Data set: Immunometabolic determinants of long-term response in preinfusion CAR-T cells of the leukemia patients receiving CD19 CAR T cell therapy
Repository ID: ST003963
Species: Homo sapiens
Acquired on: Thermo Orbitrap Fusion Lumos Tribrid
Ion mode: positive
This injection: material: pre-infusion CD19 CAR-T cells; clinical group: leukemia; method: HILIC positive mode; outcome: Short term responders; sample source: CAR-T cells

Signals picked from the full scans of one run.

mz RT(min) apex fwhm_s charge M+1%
83.060 6.05 5.9e5 5 - -
228.020 6.05 4.7e5 31 - -
269.012 6.05 2.9e5 15 - -
103.050 6.05 2.6e5 8 - -
310.979 6.05 2.5e5 8 - -
189.072 6.05 2.0e5 5 - -
358.031 6.05 1.8e5 8 - -
599.236 6.05 9.4e4 10 - -
108.052 6.06 9.1e5 4 1 7
371.119 6.06 6.0e5 8 - -
337.143 6.06 5.2e5 21 - -
336.049 6.06 4.4e5 7 1 21
411.074 6.06 4.4e5 8 1 33
389.092 6.06 4.2e5 7 1 18
408.180 6.06 4.1e5 11 1 23
152.047 6.06 3.0e5 49 - -
120.076 6.06 2.4e5 7 - -
158.118 6.06 1.7e5 8 - -
537.201 6.06 1.2e5 6 - -
175.985 6.06 1.2e5 10 - -
128.071 6.06 1.1e5 10 - -
283.031 6.07 6.0e5 11 1 11
166.157 6.07 3.4e5 13 - -
265.058 6.07 3.1e5 9 - -
91.054 6.07 1.8e5 11 - -
122.068 6.07 1.7e5 8 - -
481.121 6.07 1.2e5 8 - -
103.054 6.07 1.2e5 7 - -
364.143 6.07 1.1e5 9 - -
231.084 6.07 1.1e5 6 - -
431.141 6.07 1.0e5 8 - -
186.953 6.07 9.8e4 18 - -
154.086 6.07 9.7e4 11 - -
202.211 6.07 9.1e4 7 - -
306.081 6.08 8.6e5 12 1 10
122.081 6.08 8.2e5 17 - -
115.087 6.08 7.3e5 9 - -
169.096 6.08 3.6e5 7 - -
287.040 6.08 3.0e5 12 - -
157.975 6.08 2.4e5 16 - -
333.079 6.08 1.9e5 5 - -
457.077 6.08 1.8e5 8 - -
351.015 6.08 1.8e5 11 - -
94.073 6.08 1.7e5 6 - -
293.057 6.08 1.7e5 10 - -
178.284 6.08 1.7e5 10 - -
168.160 6.08 1.5e5 8 - -
171.113 6.08 1.2e5 11 - -
599.138 6.08 1.1e5 8 - -
363.090 6.08 1.1e5 21 - -
210.050 6.08 1.1e5 8 - -
203.224 6.08 1.0e5 4 - -
141.983 6.08 1.0e5 22 - -
151.087 6.08 9.1e4 29 - -
121.101 6.09 9.2e4 30 - -
132.102 6.10 9.8e5 6 - -
80.131 6.10 2.1e5 14 - -
199.999 6.10 1.3e5 13 - -
175.001 6.10 1.3e5 9 - -
515.035 6.10 1.2e5 11 - -
159.970 6.10 1.1e5 14 - -
271.009 6.10 1.1e5 13 - -
158.154 6.11 1.8e5 41 - -
137.071 6.11 1.0e5 47 - -
140.002 6.13 9.9e5 17 - -
181.029 6.13 9.1e5 17 - -
200.997 6.13 5.7e5 14 - -
284.099 6.13 5.2e5 11 - -
97.076 6.13 4.7e5 4 - -
152.057 6.13 3.6e5 14 - -
176.139 6.13 3.4e5 19 - -
95.060 6.13 3.3e5 53 - -
158.012 6.13 3.3e5 16 - -
139.988 6.13 3.1e5 22 - -
100.076 6.13 2.5e5 66 - -
121.157 6.13 1.9e5 10 - -
187.144 6.13 1.8e5 9 - -
211.127 6.13 1.8e5 8 - -
305.013 6.13 1.4e5 2 - -
154.044 6.13 1.3e5 43 - -
131.162 6.13 1.1e5 31 - -
137.059 6.13 1.1e5 20 - -
214.984 6.13 1.0e5 6 - -
328.968 6.13 9.6e4 5 - -
163.907 6.13 9.3e4 16 - -
130.050 6.13 9.1e4 16 - -
205.004 6.13 9.0e4 6 - -
105.066 6.14 5.3e5 10 - -
200.023 6.14 2.3e5 13 - -
176.092 6.14 1.9e5 9 - -
72.044 6.14 1.0e5 55 - -
189.031 6.15 6.0e5 5 - -
87.055 6.15 5.6e5 13 - -
189.145 6.15 5.2e5 9 - -
211.012 6.15 5.1e5 6 - -
87.092 6.15 4.5e5 49 - -
96.044 6.15 3.3e5 67 - -
138.091 6.15 1.9e5 43 - -
151.097 6.15 1.4e5 15 - -
537.879 6.15 1.2e5 13 - -
612.182 6.15 1.2e5 59 - -
129.102 6.16 4.0e5 46 - -
201.123 6.16 2.3e5 109 - -
180.979 6.16 1.6e5 12 - -
178.285 6.16 1.1e5 4 - -
367.094 6.16 9.8e4 15 - -
130.159 6.17 1.0e6 11 - -
162.907 6.18 4.3e5 34 - -
264.159 6.18 2.1e5 41 - -
139.050 6.18 1.3e5 17 - -
102.055 6.18 9.3e4 32 - -
131.118 6.19 9.3e5 21 - -
83.060 6.19 7.1e5 3 1 7
125.107 6.19 3.4e5 26 - -
104.071 6.19 3.2e5 57 - -
324.184 6.19 2.0e5 42 - -
122.096 6.20 8.0e5 41 - -
97.076 6.20 5.1e5 16 - -
189.135 6.20 1.6e5 3 - -
80.948 6.21 4.4e5 5 - -
333.973 6.21 1.6e5 23 - -
164.930 6.21 1.1e5 12 - -
107.967 6.21 2.6e5 6 - -
305.085 6.21 1.8e5 13 - -
184.889 6.21 1.4e5 8 - -
302.940 6.21 1.2e5 5 - -
262.982 6.21 1.1e5 9 - -
242.848 6.21 1.0e5 8 - -
198.862 6.21 9.4e4 6 - -
220.910 6.21 9.0e4 8 - -
115.087 6.22 7.6e5 11 - -
154.134 6.22 1.0e5 8 - -
178.283 6.23 9.5e4 6 - -
244.954 6.24 1.5e5 4 - -
176.066 6.24 1.2e5 9 - -
186.995 6.25 7.5e5 5 - -
268.998 6.25 3.4e5 5 - -
133.982 6.25 2.4e5 12 - -
98.071 6.25 1.9e5 3 - -
82.945 6.25 1.7e5 20 - -
271.008 6.26 1.0e5 3 - -
246.964 6.27 5.0e5 3 - -
273.982 6.27 3.3e5 4 - -
248.961 6.27 1.7e5 3 - -
304.922 6.27 1.6e5 3 - -
155.082 6.27 1.3e5 47 - -
331.941 6.27 1.3e5 3 - -
144.102 6.27 1.1e5 10 - -
306.919 6.27 1.0e5 3 - -
521.036 6.28 4.4e5 3 - -
499.054 6.28 3.2e5 3 1 13
412.979 6.28 3.1e5 3 - -
328.923 6.28 3.0e5 4 - -
288.930 6.28 2.2e5 3 - -
224.982 6.28 1.8e5 4 - -
252.001 6.28 1.7e5 3 - -
439.998 6.28 1.4e5 3 - -
454.946 6.28 1.1e5 3 - -
204.979 6.28 1.1e5 3 - -
370.994 6.28 1.0e5 3 - -
414.976 6.28 9.9e4 3 - -
88.051 6.29 4.5e5 4 - -
349.012 6.29 1.3e5 3 - -
142.948 6.29 9.9e4 30 - -
166.017 6.30 1.3e5 4 - -
266.173 6.30 9.8e4 18 - -
328.063 6.30 9.2e4 14 - -
386.124 6.30 4.6e5 9 1 17
529.080 6.30 2.7e5 3 - -
316.082 6.30 2.3e5 9 - -
551.062 6.30 2.1e5 6 - -
443.005 6.30 2.1e5 7 - -
123.080 6.30 2.0e5 41 - -
330.098 6.30 1.8e5 9 - -
182.997 6.30 1.7e5 4 - -
240.885 6.30 1.7e5 3 - -
178.285 6.30 1.6e5 7 - -
528.198 6.30 1.5e5 6 - -
318.957 6.30 1.5e5 6 - -
315.087 6.30 1.4e5 10 - -
288.253 6.30 1.3e5 10 - -
289.072 6.30 1.1e5 9 - -
344.114 6.30 1.1e5 11 - -
303.087 6.30 1.0e5 8 - -
507.098 6.30 1.0e5 3 - -
340.079 6.30 1.0e5 5 - -
362.061 6.30 9.9e4 4 - -
111.016 6.30 9.8e4 14 - -
430.162 6.31 7.4e5 10 1 21
457.161 6.31 2.1e5 8 - -
251.970 6.31 1.4e5 7 - -
274.274 6.31 1.0e5 34 - -
130.159 6.32 9.9e5 10 - -
276.990 6.32 5.6e5 8 - -
86.096 6.32 5.2e5 18 - -
288.087 6.32 3.7e5 11 - -
429.068 6.32 2.8e5 5 - -
145.097 6.32 2.7e5 28 - -
559.106 6.32 1.9e5 6 - -
278.987 6.32 1.7e5 8 - -
310.168 6.32 1.7e5 41 - -
501.199 6.32 1.5e5 8 - -
302.104 6.32 1.4e5 9 - -
97.065 6.32 1.3e5 20 - -
343.110 6.32 1.1e5 3 - -
213.023 6.32 1.0e5 6 - -
111.080 6.32 9.2e4 8 - -
274.072 6.32 9.1e4 7 - -
373.112 6.32 9.1e4 6 - -
393.091 6.33 8.2e5 5 - -
415.073 6.33 6.9e5 5 - -
196.046 6.33 3.8e5 5 - -
152.071 6.33 3.4e5 13 - -
486.056 6.33 1.7e5 8 - -
255.008 6.33 1.5e5 7 - -
370.106 6.33 1.5e5 4 - -
348.124 6.33 1.5e5 4 - -
589.133 6.33 1.3e5 4 - -
366.009 6.33 1.3e5 5 - -
204.123 6.33 1.1e5 5 - -
199.053 6.33 1.1e5 4 - -
83.060 6.34 6.7e5 10 - -
473.031 6.34 1.7e5 6 - -
220.181 6.34 1.4e5 5 - -
329.157 6.34 1.3e5 15 - -
145.108 6.34 1.2e5 7 - -
224.095 6.34 1.1e5 6 - -
431.065 6.34 1.0e5 5 - -
144.048 6.35 5.3e5 4 - -
210.074 6.35 3.7e5 10 - -
341.157 6.35 9.9e4 11 - -
186.160 6.36 6.5e5 4 1 10
106.086 6.36 4.9e5 9 - -
384.134 6.36 3.5e5 6 - -
537.125 6.36 1.0e5 6 - -
385.047 6.37 9.6e5 7 - -
100.087 6.37 7.1e5 12 - -
406.116 6.37 6.3e5 6 1 11
140.118 6.37 5.7e5 3 - -
428.098 6.37 5.2e5 8 - -
282.027 6.37 1.9e5 7 - -
581.088 6.37 1.8e5 6 - -
304.009 6.37 1.7e5 9 - -
414.135 6.37 1.6e5 6 - -
379.128 6.37 1.4e5 5 - -
218.028 6.37 1.2e5 6 - -
594.113 6.37 1.0e5 4 - -
354.107 6.37 1.0e5 4 - -
437.087 6.37 9.8e4 5 - -
398.071 6.37 4.6e5 5 1 12
112.062 6.37 3.7e5 5 - -
376.089 6.37 2.5e5 5 - -
224.199 6.37 1.1e5 14 - -
685.203 6.37 9.1e4 14 - -
456.030 6.37 9.1e4 6 - -
217.105 6.38 2.7e5 23 - -
349.970 6.38 9.8e4 9 - -
351.002 6.38 9.6e4 5 - -
503.909 6.39 1.1e5 3 - -
214.045 6.40 7.4e5 10 - -
83.060 6.40 6.7e5 3 - -
290.014 6.40 4.0e5 10 1 12
301.034 6.40 2.3e5 6 - -
165.051 6.41 1.3e5 8 - -
244.954 6.41 1.3e5 5 - -
130.159 6.42 8.6e5 7 - -
314.059 6.42 2.2e5 6 - -
374.992 6.42 9.5e4 6 - -
344.985 6.42 9.4e4 6 - -
317.033 6.43 2.8e5 7 - -
180.979 6.43 1.9e5 6 - -
371.973 6.43 1.3e5 6 - -
302.940 6.43 9.4e4 6 - -
232.056 6.44 8.1e5 9 1 9
170.081 6.44 7.6e5 11 - -
83.060 6.44 7.2e5 4 1 5
181.029 6.44 5.0e5 7 1 8
441.122 6.44 2.6e5 7 1 21
419.140 6.44 2.2e5 6 1 16
331.981 6.44 1.9e5 8 - -
347.973 6.44 1.6e5 10 - -
280.954 6.44 1.3e5 5 - -
200.023 6.44 1.2e5 7 - -
128.953 6.44 9.5e4 4 - -
295.051 6.44 9.3e4 7 - -
115.087 6.45 6.9e5 16 - -
200.997 6.45 4.1e5 7 - -
268.032 6.45 2.3e5 9 - -
262.982 6.45 2.3e5 6 - -
194.118 6.45 1.5e5 13 - -
199.001 6.45 1.0e6 7 - -
140.002 6.45 6.0e5 7 - -
139.988 6.45 1.7e5 8 - -
235.005 6.46 2.1e5 3 - -
158.012 6.46 1.6e5 8 - -
305.988 6.46 1.5e5 2 - -
330.033 6.46 1.1e5 4 - -
204.979 6.46 1.1e5 3 - -
248.030 6.47 3.3e5 3 - -
157.097 6.47 2.7e5 5 - -
157.975 6.47 1.8e5 7 - -
96.922 6.47 1.7e5 3 - -
182.997 6.47 1.0e5 3 - -
225.208 6.47 9.6e4 10 - -
202.969 6.48 6.6e5 2 - -
250.979 6.48 3.8e5 3 - -
213.023 6.48 3.7e5 3 - -
284.972 6.48 3.3e5 3 - -
160.901 6.48 2.0e5 3 - -
84.911 6.48 1.9e5 4 - -
220.953 6.48 1.4e5 3 - -
278.954 6.48 1.4e5 3 - -
120.966 6.49 2.8e5 4 - -
296.928 6.49 1.9e5 3 - -
346.007 6.49 1.8e5 3 - -
302.944 6.49 1.8e5 3 - -
376.931 6.49 1.7e5 6 - -
348.956 6.49 1.6e5 3 - -
205.004 6.49 1.5e5 4 - -
382.949 6.49 1.2e5 2 - -
228.997 6.50 9.4e5 7 - -
398.923 6.50 5.5e5 3 - -
233.079 6.50 4.1e5 10 - -
158.040 6.50 3.3e5 7 - -
292.876 6.50 3.2e5 4 - -
496.900 6.50 3.1e5 4 - -
294.873 6.50 1.7e5 9 - -
345.131 6.50 1.6e5 9 - -
332.056 6.50 1.3e5 2 - -
327.121 6.50 1.2e5 3 - -
385.162 6.50 1.0e5 9 - -
357.131 6.50 1.0e5 2 - -
356.856 6.50 1.0e5 3 - -
371.101 6.50 9.8e4 4 - -
446.136 6.51 8.3e5 3 - -
198.971 6.51 4.6e5 7 - -
361.981 6.51 4.3e5 7 - -
230.996 6.51 1.6e5 7 - -
473.136 6.51 1.4e5 6 - -
266.002 6.51 1.1e5 4 - -
498.899 6.51 1.1e5 7 - -
113.107 6.52 1.0e6 3 - -
236.927 6.52 3.5e5 8 - -
366.928 6.52 2.0e5 3 - -
365.921 6.52 2.0e5 9 - -
594.877 6.52 1.9e5 7 - -
418.894 6.52 1.7e5 5 - -
243.001 6.52 1.6e5 7 - -
394.905 6.52 1.5e5 8 - -
363.979 6.52 1.2e5 3 - -
266.953 6.53 1.0e6 6 - -
114.893 6.53 1.0e6 6 - -
264.004 6.53 6.7e5 9 - -
364.930 6.53 6.3e5 6 - -
602.781 6.53 6.2e5 4 - -
604.779 6.53 4.2e5 4 - -
178.874 6.53 3.5e5 7 - -
408.825 6.53 3.4e5 5 - -
462.907 6.53 3.0e5 5 - -
335.869 6.53 2.8e5 5 - -
312.845 6.53 2.7e5 5 - -
268.951 6.53 2.6e5 5 - -
210.873 6.53 2.5e5 5 - -
459.958 6.53 2.5e5 5 - -
237.892 6.53 2.3e5 7 - -
330.788 6.53 1.6e5 5 - -
612.809 6.53 1.5e5 3 - -
666.760 6.53 1.4e5 4 - -
588.806 6.53 1.3e5 5 - -
464.905 6.53 1.3e5 4 - -
586.808 6.53 1.2e5 6 - -
202.089 6.53 1.2e5 6 - -
490.883 6.53 1.0e5 6 - -
225.970 6.53 1.0e5 7 - -
764.738 6.53 9.9e4 5 - -
490.828 6.53 9.0e4 3 - -
318.879 6.54 8.1e5 4 - -
504.804 6.54 7.2e5 4 1 13
178.284 6.54 7.1e5 3 - -
728.799 6.54 5.0e5 3 - -
406.827 6.54 4.5e5 5 - -
372.829 6.54 3.8e5 6 - -
220.902 6.54 2.8e5 5 - -
83.223 6.54 2.6e5 4 - -
320.916 6.54 2.1e5 6 - -
83.224 6.54 2.0e5 4 - -
702.754 6.54 1.8e5 3 - -
433.846 6.54 1.6e5 5 - -
152.935 6.54 1.5e5 5 - -
486.837 6.54 1.5e5 5 - -
116.891 6.54 1.5e5 7 - -
212.852 6.54 1.5e5 8 - -
109.917 6.54 1.4e5 5 - -
212.870 6.54 1.4e5 3 - -
428.765 6.54 1.3e5 5 - -
472.805 6.54 1.2e5 4 - -
655.912 6.54 1.2e5 5 - -
201.070 6.54 1.1e5 5 - -
239.890 6.54 1.0e5 6 - -
668.760 6.54 1.0e5 4 - -
